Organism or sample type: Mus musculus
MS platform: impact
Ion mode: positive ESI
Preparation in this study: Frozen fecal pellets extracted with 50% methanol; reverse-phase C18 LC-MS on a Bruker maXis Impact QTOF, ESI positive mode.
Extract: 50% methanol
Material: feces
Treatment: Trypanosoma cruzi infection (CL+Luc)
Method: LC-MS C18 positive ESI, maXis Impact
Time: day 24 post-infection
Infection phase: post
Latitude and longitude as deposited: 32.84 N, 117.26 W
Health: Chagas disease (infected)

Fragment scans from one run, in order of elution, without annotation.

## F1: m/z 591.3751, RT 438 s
- MINOR [0-15%]: 555.3654 555.8663 589.3779 131.0762 562.3767 562.8706 117.0958 405.2132 347.1715
- MAJOR [15-100%]: 591.3747

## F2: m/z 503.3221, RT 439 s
- MINOR [0-15%]: 500.3812 131.0760 468.3159 201.0985 327.1786 117.0953
- MAJOR [15-100%]: 503.3221 467.3110 501.3584 467.8134

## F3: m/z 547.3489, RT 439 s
- MINOR [0-15%]: 511.3369 545.3488 518.3428 518.8435 175.1381 184.0780 433.2422 511.8404 103.0440
- MAJOR [15-100%]: 547.3470

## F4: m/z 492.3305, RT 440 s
- MAJOR [15-100%]: 131.0767 155.0164 489.3250 403.2332 98.9913 490.3259 165.0950 175.1519 149.1375 489.2827

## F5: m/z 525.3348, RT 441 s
- MINOR [0-15%]: 184.0782 496.3324 389.2162 496.8368 104.1138 117.0971 489.8223 489.3255 341.3097
- MAJOR [15-100%]: 525.3348

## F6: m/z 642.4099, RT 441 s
- MINOR [0-15%]: 131.0760 606.8997 347.2776 607.3994 322.2469
- MAJOR [15-100%]: 642.4078 346.2750 321.2427 606.3970 343.2247

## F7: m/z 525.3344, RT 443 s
- MINOR [0-15%]: 496.3309 104.1136 523.3627 489.8225 341.3088 489.3266 389.2166 496.8282
- MAJOR [15-100%]: 525.3340 184.0770

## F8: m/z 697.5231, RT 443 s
- MINOR [0-15%]: 695.5032 694.4304 694.9195 695.4258 117.0975 175.1371 695.9183 496.2204 687.9116
- MAJOR [15-100%]: 697.5227

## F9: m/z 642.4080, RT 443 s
- MINOR [0-15%]: 606.3982 343.2250 131.0762 606.8990 347.2800 117.0969 322.2487
- MAJOR [15-100%]: 642.4079 346.2744 321.2427

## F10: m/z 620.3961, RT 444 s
- MINOR [0-15%]: 584.3849 584.8846 131.0763 322.2457 175.1378 117.0978 585.3900 591.3948
- MAJOR [15-100%]: 620.3952 321.2437

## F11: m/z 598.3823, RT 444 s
- MINOR [0-15%]: 562.3745 562.8735 131.0765 299.2626 175.1385 117.0967 569.3809 563.3765 361.1869
- MAJOR [15-100%]: 598.3828

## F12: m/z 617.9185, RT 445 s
- MAJOR [15-100%]: 321.2437 584.3867 131.0756 584.8867 117.0969 175.1385 614.4017 591.8935 591.3956 615.4161

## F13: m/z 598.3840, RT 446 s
- MINOR [0-15%]: 117.0971 562.3703 595.4557 131.0765 569.3830 562.8745 175.1382 361.1891 593.3505
- MAJOR [15-100%]: 598.3835

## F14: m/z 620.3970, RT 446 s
- MINOR [0-15%]: 321.2445 117.0973 584.3869 131.0765 584.8851 591.3917 175.1382 591.8943 617.4298
- MAJOR [15-100%]: 620.3976

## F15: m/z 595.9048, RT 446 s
- MAJOR [15-100%]: 117.0973 562.3754 175.1387 569.3809 419.2284 103.0459 593.3532 562.8740 477.2698 131.0763

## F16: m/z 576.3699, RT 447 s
- MINOR [0-15%]: 547.3670 540.3552 433.2419 549.3245 117.0966 175.1388 540.8586 217.2004 131.0755
- MAJOR [15-100%]: 576.3692

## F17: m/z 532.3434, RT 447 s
- MINOR [0-15%]: 497.3345 131.0766 175.1374 117.0962 497.8300 496.7787 345.1935
- MAJOR [15-100%]: 532.3423 496.3314 496.8345

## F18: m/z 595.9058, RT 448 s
- MAJOR [15-100%]: 117.0969 175.1383 131.0752 569.3777 593.3546 592.3922 562.8729 562.3735 311.2222 419.2211

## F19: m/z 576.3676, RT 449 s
- MINOR [0-15%]: 175.1384 540.3592 103.0456 540.8619 117.0955 547.3673 547.8692 131.0761 99.0855
- MAJOR [15-100%]: 576.3679

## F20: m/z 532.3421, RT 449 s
- MINOR [0-15%]: 497.3341 131.0763 175.1374 461.2803 108.0927 529.3359 117.0945
- MAJOR [15-100%]: 532.3417 496.3319 496.8316

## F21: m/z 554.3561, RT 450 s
- MINOR [0-15%]: 525.3544 518.3394 525.8551 117.0963 389.2152 518.8449 131.0754 331.1750 505.2978
- MAJOR [15-100%]: 554.3552

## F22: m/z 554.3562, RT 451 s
- MINOR [0-15%]: 525.3551 525.8583 117.0981 447.2546 131.0761 518.3455 389.2145 117.0605 175.1398
- MAJOR [15-100%]: 554.3558

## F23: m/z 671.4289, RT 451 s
- MINOR [0-15%]: 635.4187 635.9179 131.0766 279.2345 117.0965 175.1375 233.1772 636.4284 668.3999
- MAJOR [15-100%]: 671.4289

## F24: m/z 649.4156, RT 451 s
- MINOR [0-15%]: 131.0764 613.9106 614.4054 175.1376 647.4471 614.9120 103.0798 646.4757
- MAJOR [15-100%]: 649.4150 613.4065

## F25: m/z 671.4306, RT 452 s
- MINOR [0-15%]: 635.4163 117.0964 175.1388 635.9182 131.0764 279.2347 186.1311 642.4257 103.0455
- MAJOR [15-100%]: 671.4299

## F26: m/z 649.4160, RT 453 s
- MINOR [0-15%]: 335.2580 613.4073 131.0766 613.9090 117.0972 175.1367 647.4412 614.4088 646.3875
- MAJOR [15-100%]: 649.4161

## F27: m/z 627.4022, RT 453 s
- MINOR [0-15%]: 591.3925 131.0762 591.8930 117.0957 592.3944 175.1383 103.0798 233.1791 335.1935
- MAJOR [15-100%]: 627.4026

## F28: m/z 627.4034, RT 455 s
- MINOR [0-15%]: 117.0974 175.1385 335.1931 317.1826 591.3943 131.0774 233.1785 598.3979 361.1859
- MAJOR [15-100%]: 627.4024

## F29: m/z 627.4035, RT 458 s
- MINOR [0-15%]: 117.0972 175.1383 361.1866 598.4004 335.1934 535.3077 591.3943 419.2302 598.8969
- MAJOR [15-100%]: 627.4027

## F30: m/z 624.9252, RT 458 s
- MAJOR [15-100%]: 117.0975 621.4130 622.0295 598.4039 621.9180 175.1358 103.0458 593.3497 419.2256 233.1799

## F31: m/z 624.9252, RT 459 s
- MAJOR [15-100%]: 621.4186 295.2670 117.0971 622.0296 175.1391 263.2401 245.2298 131.0746 598.4024 335.1895

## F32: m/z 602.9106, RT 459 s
- MAJOR [15-100%]: 117.0974 599.4048 175.1399 103.0455 569.3770 491.2799 433.2433 165.0973 576.3847 601.3597

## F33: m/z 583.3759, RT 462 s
- MINOR [0-15%]: 554.3757 554.8740 117.0980 131.0759 313.1981 447.2600 505.2997 175.1380 117.0597
- MAJOR [15-100%]: 583.3766

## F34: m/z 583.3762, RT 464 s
- MINOR [0-15%]: 554.3716 175.1384 117.0978 389.2178 505.3004 563.3362 447.2603 554.8825 131.0767
- MAJOR [15-100%]: 583.3769

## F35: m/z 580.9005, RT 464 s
- MAJOR [15-100%]: 554.3765 270.3193 554.8740 447.2605 117.0972 389.2180 547.3648 577.3986 175.1382 331.1799

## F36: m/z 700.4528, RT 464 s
- MINOR [0-15%]: 117.0970 175.1391 131.0758 233.1781 664.9449 565.3250 186.1307 681.4040 507.2797
- MAJOR [15-100%]: 700.4506

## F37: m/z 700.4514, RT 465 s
- MINOR [0-15%]: 117.0973 175.1395 623.3646 157.1100 565.3209 389.2542 103.0462 157.1263 391.1943
- MAJOR [15-100%]: 700.4509

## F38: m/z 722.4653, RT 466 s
- MINOR [0-15%]: 175.1401 117.0964 233.1823 667.3878 493.2617 313.2038 87.0517 186.1297 389.2592
- MAJOR [15-100%]: 722.4645

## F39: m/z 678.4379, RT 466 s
- MINOR [0-15%]: 117.0974 175.1385 131.0737 233.1772 642.4285 649.4403 642.9335 405.2122 676.4053
- MAJOR [15-100%]: 678.4377

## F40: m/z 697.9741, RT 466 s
- MAJOR [15-100%]: 694.4666 117.0977 175.1382 694.9655 157.1086 333.1550 233.1831 565.3240 681.4091 99.0882

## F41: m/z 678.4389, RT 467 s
- MINOR [0-15%]: 175.1397 117.0971 157.1095 649.4358 649.9352 99.0861 637.3729 131.0771 371.2475
- MAJOR [15-100%]: 678.4392

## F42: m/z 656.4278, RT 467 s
- MINOR [0-15%]: 117.0977 175.1366 419.2314 651.3966 627.4235 389.2572 620.4125 157.1130 477.2701
- MAJOR [15-100%]: 656.4254

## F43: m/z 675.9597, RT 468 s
- MAJOR [15-100%]: 672.4498 117.0984 175.1370 637.3796 649.9395 405.2154 389.2534 313.2011 233.1777 157.1284

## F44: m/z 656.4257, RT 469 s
- MINOR [0-15%]: 117.0971 175.1373 651.3945 103.0449 477.2694 535.3121 627.4283 419.2315 131.0757
- MAJOR [15-100%]: 656.4243

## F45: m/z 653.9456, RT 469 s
- MAJOR [15-100%]: 117.0975 175.1386 535.3129 650.4327 419.2302 361.1844 157.1110 627.4225 651.3945 233.1803

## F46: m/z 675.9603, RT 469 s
- MAJOR [15-100%]: 672.4512 117.0975 175.1392 672.9587 99.0874 103.0456 521.2999 649.4343 157.1211 87.0495

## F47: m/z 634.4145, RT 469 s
- MINOR [0-15%]: 117.0974 175.1371 103.0454 631.4495 605.4092 233.1806 598.3981 433.2415 605.9115
- MAJOR [15-100%]: 634.4122

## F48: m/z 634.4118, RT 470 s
- MINOR [0-15%]: 117.0960 175.1378 605.4159 605.9094 607.3679 549.3279 313.2040 433.2429 233.1821
- MAJOR [15-100%]: 634.4100

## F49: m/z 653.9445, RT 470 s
- MAJOR [15-100%]: 117.0976 175.1379 650.4226 651.3961 103.0455 419.2257 627.4238 650.9379 361.1894 389.2503

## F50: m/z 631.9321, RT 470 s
- MAJOR [15-100%]: 117.0961 628.4164 175.1381 605.4055 491.2895 607.3697 549.3265 103.0464 629.4379 389.2499

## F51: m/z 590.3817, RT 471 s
- MINOR [0-15%]: 131.0757 389.2557 117.0967 555.8746 459.2584 175.1392
- MAJOR [15-100%]: 590.3833 554.3731 554.8743 555.3773

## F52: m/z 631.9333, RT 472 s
- MAJOR [15-100%]: 117.0971 628.4220 175.1369 375.2012 605.4149 607.3677 605.9147 628.9162 629.4499 491.2820

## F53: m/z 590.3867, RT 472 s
- MINOR [0-15%]: 555.3785 131.0765 117.0971 587.3960 175.1370 461.2786 313.2021
- MAJOR [15-100%]: 590.3846 554.3744 554.8740

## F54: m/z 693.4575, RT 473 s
- MINOR [0-15%]: 131.0767 656.4227 690.4357 656.9142 175.1371 689.9300 117.0971 233.1781
- MAJOR [15-100%]: 693.4587 691.4636

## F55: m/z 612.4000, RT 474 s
- MINOR [0-15%]: 583.4022 117.0975 583.9028 175.1380 576.3910 87.0518 117.0589 99.0885 389.2123
- MAJOR [15-100%]: 612.3982

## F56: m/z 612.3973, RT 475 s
- MINOR [0-15%]: 583.3942 175.1394 117.0972 131.0753 389.2209 583.8986 313.2026 447.2571 563.3546
- MAJOR [15-100%]: 612.3976

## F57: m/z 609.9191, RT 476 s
- MAJOR [15-100%]: 117.0975 583.3976 583.9001 175.1385 389.2194 584.4017 606.9194 389.2500 563.3450 606.4122

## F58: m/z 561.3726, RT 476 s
- MINOR [0-15%]: 175.1357 526.3559
- MAJOR [15-100%]: 559.3810 525.3549 525.8564 389.2520 117.0961 371.2452 447.2924 559.3262

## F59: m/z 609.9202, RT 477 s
- MAJOR [15-100%]: 117.0985 583.3996 606.4077 607.4175 389.2162 175.1369 606.9099 583.8861 157.1306 313.2005

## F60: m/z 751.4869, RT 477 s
- MINOR [0-15%]: 175.1382 117.0980 233.1779 157.1070 667.3929 725.4357 186.1309 103.0472 749.4542
- MAJOR [15-100%]: 751.4843

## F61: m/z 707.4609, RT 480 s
- MINOR [0-15%]: 117.0978 175.1378 579.3403 233.1799 103.0460 99.0879 695.4263 705.4498 637.3765
- MAJOR [15-100%]: 707.4589

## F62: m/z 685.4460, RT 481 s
- MINOR [0-15%]: 175.1399 117.0972 593.3492 419.2267 186.1282 447.2952 233.1826 477.2688 99.0876
- MAJOR [15-100%]: 685.4454

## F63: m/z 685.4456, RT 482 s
- MINOR [0-15%]: 117.0975 175.1394 651.3911 157.1105 419.2293 447.2974 103.0447 157.1270 313.2027
- MAJOR [15-100%]: 685.4466

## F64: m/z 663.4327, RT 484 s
- MINOR [0-15%]: 117.0971 661.4644 103.0449 433.2415 186.1285 491.2882 175.1388 634.9347 375.2037
- MAJOR [15-100%]: 663.4319

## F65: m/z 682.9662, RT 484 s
- MAJOR [15-100%]: 679.4573 117.0967 175.1378 679.9593 103.0461 157.1089 656.4473 651.3918 233.1790 361.1875

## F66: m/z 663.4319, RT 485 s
- MINOR [0-15%]: 117.0969 661.4618 175.1400 433.2450 389.2528 549.3263 157.1271 375.2001 607.3656
- MAJOR [15-100%]: 663.4310

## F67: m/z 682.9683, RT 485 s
- MAJOR [15-100%]: 679.4587 679.9604 117.0959 175.1383 680.4667 115.0827 477.2719 651.3937 678.9542 361.1932

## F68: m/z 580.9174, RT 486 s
- MAJOR [15-100%]: 117.0986 389.2513 447.2931 505.3369 313.2022 175.1384 448.2995 331.2133 563.3857 371.2452

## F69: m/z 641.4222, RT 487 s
- MINOR [0-15%]: 175.1388 612.4178 313.2011 117.0977 612.9128 325.2164 157.1255 389.2557 389.2181
- MAJOR [15-100%]: 641.4181

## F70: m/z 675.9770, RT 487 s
- MAJOR [15-100%]: 674.4215 117.0961 175.1380 673.4686 641.4160 641.9277 103.0464 313.2001 99.0866 579.3788

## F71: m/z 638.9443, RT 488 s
- MAJOR [15-100%]: 117.0974 612.4147 175.1380 635.4269 233.1794 117.0606 389.2539 505.3122 563.3359 637.3663

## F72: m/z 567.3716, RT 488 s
- MINOR [0-15%]: 255.1645 145.0919 447.2976 371.2461 565.3491 505.3239 433.2643
- MAJOR [15-100%]: 567.3694 117.0966 389.2521

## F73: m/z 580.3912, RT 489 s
- MAJOR [15-100%]: 389.2549 117.0982 447.2938 115.0830 505.3394 331.2149 313.2013 175.1365 371.2411 133.0917

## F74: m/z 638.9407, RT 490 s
- MAJOR [15-100%]: 612.4192 635.4297 175.1381 117.0969 233.1784 389.2151 635.9316 447.2614 505.3036 636.4069

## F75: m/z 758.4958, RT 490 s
- MINOR [0-15%]: 117.0971 175.1377 186.1296 233.1804 739.4422 681.4036 449.2404 99.0877 389.2562
- MAJOR [15-100%]: 758.4929

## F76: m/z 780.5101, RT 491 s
- MINOR [0-15%]: 117.0975 175.1389 186.1289 389.2536 157.1114 233.1783 99.0868 447.2957 133.0915
- MAJOR [15-100%]: 780.5062

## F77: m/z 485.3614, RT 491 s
- MAJOR [15-100%]: 485.3621 483.3848

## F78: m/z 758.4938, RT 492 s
- MINOR [0-15%]: 117.0970 175.1383 186.1277 233.1794 157.1089 739.4453 99.0869 157.1258 389.2531
- MAJOR [15-100%]: 758.4927

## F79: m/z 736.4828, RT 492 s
- MINOR [0-15%]: 117.0968 175.1383 337.2735 335.2587 233.1779 695.4178 637.3825 389.2535 186.1292
- MAJOR [15-100%]: 736.4783

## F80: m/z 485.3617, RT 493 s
- MAJOR [15-100%]: 485.3620 483.3828

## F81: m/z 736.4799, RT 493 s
- MINOR [0-15%]: 117.0972 335.2580 233.1767 175.1365 157.1274 637.3757 157.1109 337.2780 186.1283
- MAJOR [15-100%]: 736.4781

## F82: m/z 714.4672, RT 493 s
- MINOR [0-15%]: 117.0979 175.1377 651.3900 709.4354 186.1301 419.2263 389.2548 361.1844 477.2635
- MAJOR [15-100%]: 714.4662

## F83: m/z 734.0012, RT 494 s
- MAJOR [15-100%]: 117.0968 730.4941 175.1372 306.2816 335.2580 730.9896 233.1797 447.2947 103.0450 389.2552

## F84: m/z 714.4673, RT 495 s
- MINOR [0-15%]: 117.0976 175.1381 186.1287 709.4338 419.2254 651.3950 389.2530 103.0461 233.1795
- MAJOR [15-100%]: 714.4661

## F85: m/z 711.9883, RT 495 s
- MAJOR [15-100%]: 117.0972 175.1384 709.4417 593.3551 419.2301 389.2537 233.1781 708.4795 651.3911 157.1279

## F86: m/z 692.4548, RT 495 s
- MINOR [0-15%]: 117.0968 175.1384 157.1270 447.2948 433.2463 103.0468 186.1288 389.2532 665.4090
- MAJOR [15-100%]: 692.4529

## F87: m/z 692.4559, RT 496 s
- MINOR [0-15%]: 117.0972 175.1378 375.2023 103.0461 665.4189 433.2434 607.3667 99.0870 447.2950
- MAJOR [15-100%]: 692.4542

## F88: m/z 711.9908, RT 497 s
- MAJOR [15-100%]: 708.4812 117.0975 709.1257 708.8007 709.4575 708.9803 233.1816 175.1385 157.1279 389.2548

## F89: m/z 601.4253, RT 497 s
- MAJOR [15-100%]: 117.0974 389.2526 175.1390 447.2943 505.3376 563.3800 313.2024 331.2109 255.1621 157.1291

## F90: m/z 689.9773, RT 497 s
- MAJOR [15-100%]: 117.0990 175.1382 686.4628 665.4136 549.3273 433.2459 389.2527 233.1785 157.1284 447.2951

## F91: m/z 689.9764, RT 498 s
- MAJOR [15-100%]: 117.0975 175.1387 686.4666 157.1276 607.3699 233.1803 549.3289 686.9683 389.2516 115.0825

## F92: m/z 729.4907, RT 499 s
- MINOR [0-15%]: 117.0972 175.1381 233.1807 307.2854 623.3997 725.9646 449.2701 565.3547
- MAJOR [15-100%]: 729.4893 306.2838

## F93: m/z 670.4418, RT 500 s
- MINOR [0-15%]: 117.0974 233.1789 175.1384 667.7361 447.2642 668.0718 117.0601 563.3476 389.2183
- MAJOR [15-100%]: 670.4393

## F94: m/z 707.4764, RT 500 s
- MINOR [0-15%]: 117.0973 175.1372 670.4379 133.0916 233.1774 447.2958 157.1077 389.2532 670.9351
- MAJOR [15-100%]: 707.4749

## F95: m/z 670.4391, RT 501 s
- MINOR [0-15%]: 117.0975 641.4406 447.2590 563.3381 117.0614 175.1390 447.2945 389.2141 505.3029
- MAJOR [15-100%]: 670.4410

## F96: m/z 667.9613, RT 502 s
- MAJOR [15-100%]: 665.1003 664.7673 665.4337 117.0979 665.7682 389.2168 664.4523 233.1788 621.3882 175.1383

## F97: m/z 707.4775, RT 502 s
- MINOR [0-15%]: 670.4444 131.0751 175.1365 670.9427 117.0977 463.2918 447.2852 704.4561 705.4538
- MAJOR [15-100%]: 707.4767

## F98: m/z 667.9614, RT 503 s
- MAJOR [15-100%]: 665.0974 664.7665 665.4317 664.4528 665.7690 117.0966 175.1377 641.9427 447.2577 505.3062

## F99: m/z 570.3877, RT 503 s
- MAJOR [15-100%]: 389.2529 447.2903 567.3373 117.0978 175.1376 505.3397 313.2029 509.2883 393.2159 89.0668

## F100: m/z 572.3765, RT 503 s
- MINOR [0-15%]: 117.0961 447.2938 175.1373 570.3719 440.2700 313.2055 393.2101 331.2105
- MAJOR [15-100%]: 572.3753 389.2476

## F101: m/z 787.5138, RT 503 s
- MINOR [0-15%]: 175.1373 117.0973 389.2543 739.4410 186.1288 233.1784 447.2953 623.3639 505.3338
- MAJOR [15-100%]: 787.5123

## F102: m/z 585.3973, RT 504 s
- MAJOR [15-100%]: 389.2523 505.3325 495.2756 582.3806 583.3959 447.2942 553.3227 582.6876 117.0983 175.1337

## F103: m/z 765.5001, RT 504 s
- MINOR [0-15%]: 175.1366 117.0976 186.1302 447.2954 233.1790 753.4682 99.0873 389.2524 637.3770
- MAJOR [15-100%]: 765.4999

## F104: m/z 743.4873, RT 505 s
- MINOR [0-15%]: 117.0963 175.1377 651.3908 186.1281 709.4313 389.2534 419.2299 505.3324 447.2966
- MAJOR [15-100%]: 743.4857

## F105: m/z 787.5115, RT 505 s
- MINOR [0-15%]: 117.0971 175.1371 186.1287 389.2520 447.2948 233.1779 157.1085 739.4501 507.2774
- MAJOR [15-100%]: 787.5134

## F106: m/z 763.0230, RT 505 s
- MAJOR [15-100%]: 117.0974 175.1382 759.5108 233.1791 389.2570 447.2939 637.3754 99.0872 157.1274 695.4238

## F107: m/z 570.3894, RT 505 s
- MAJOR [15-100%]: 567.3583 447.2975 393.2114 389.2545 233.1796 498.3147 117.1000 331.2110 567.8687 563.3517

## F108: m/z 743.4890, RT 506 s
- MINOR [0-15%]: 117.0971 186.1307 175.1380 389.2546 361.1857 233.1788 709.4409 651.3929 447.2988
- MAJOR [15-100%]: 743.4865

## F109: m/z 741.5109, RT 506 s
- MAJOR [15-100%]: 175.1383 117.0968 233.1797 186.1295 419.2269 157.1285 651.3918 389.2544 447.2941 115.0821

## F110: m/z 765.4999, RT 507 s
- MINOR [0-15%]: 117.0968 175.1387 389.2534 233.1773 186.1283 695.4169 753.4584 447.2940 157.1102
- MAJOR [15-100%]: 765.4999

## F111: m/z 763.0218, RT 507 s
- MAJOR [15-100%]: 759.5146 117.0974 175.1378 760.0132 233.1803 759.0176 389.2520 753.4606 405.2123 87.0512

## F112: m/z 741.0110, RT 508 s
- MAJOR [15-100%]: 117.0967 737.4988 175.1373 738.0035 157.1091 99.0867 389.2521 447.2917 233.1782 651.3938

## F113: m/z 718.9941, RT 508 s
- MAJOR [15-100%]: 175.1377 117.0965 389.2561 491.2858 433.2414 233.1781 607.3661 447.2981 157.1286 103.0460

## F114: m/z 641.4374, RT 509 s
- MINOR [0-15%]: 117.0971 447.2964 389.2551 505.3349 621.4170 175.1379 563.3783 448.2958 157.1082
- MAJOR [15-100%]: 641.4375

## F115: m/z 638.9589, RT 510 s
- MAJOR [15-100%]: 635.7501 636.0831 635.4131 636.4160 447.2952 117.0967 389.2531 175.1377 505.3376 636.7520

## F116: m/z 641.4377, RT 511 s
- MINOR [0-15%]: 117.0972 447.2961 389.2555 505.3376 563.3771 621.4174 175.1381 331.2106 313.2055
- MAJOR [15-100%]: 641.4382

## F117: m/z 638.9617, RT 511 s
- MAJOR [15-100%]: 635.7490 636.0858 635.4146 117.0972 447.2966 389.2559 636.4183 621.4227 505.3364 175.1380

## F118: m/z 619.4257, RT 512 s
- MAJOR [15-100%]: 117.0980 389.2539 447.2953 481.2612 133.0913 505.3374 563.3807 175.1390 539.3102 331.2130
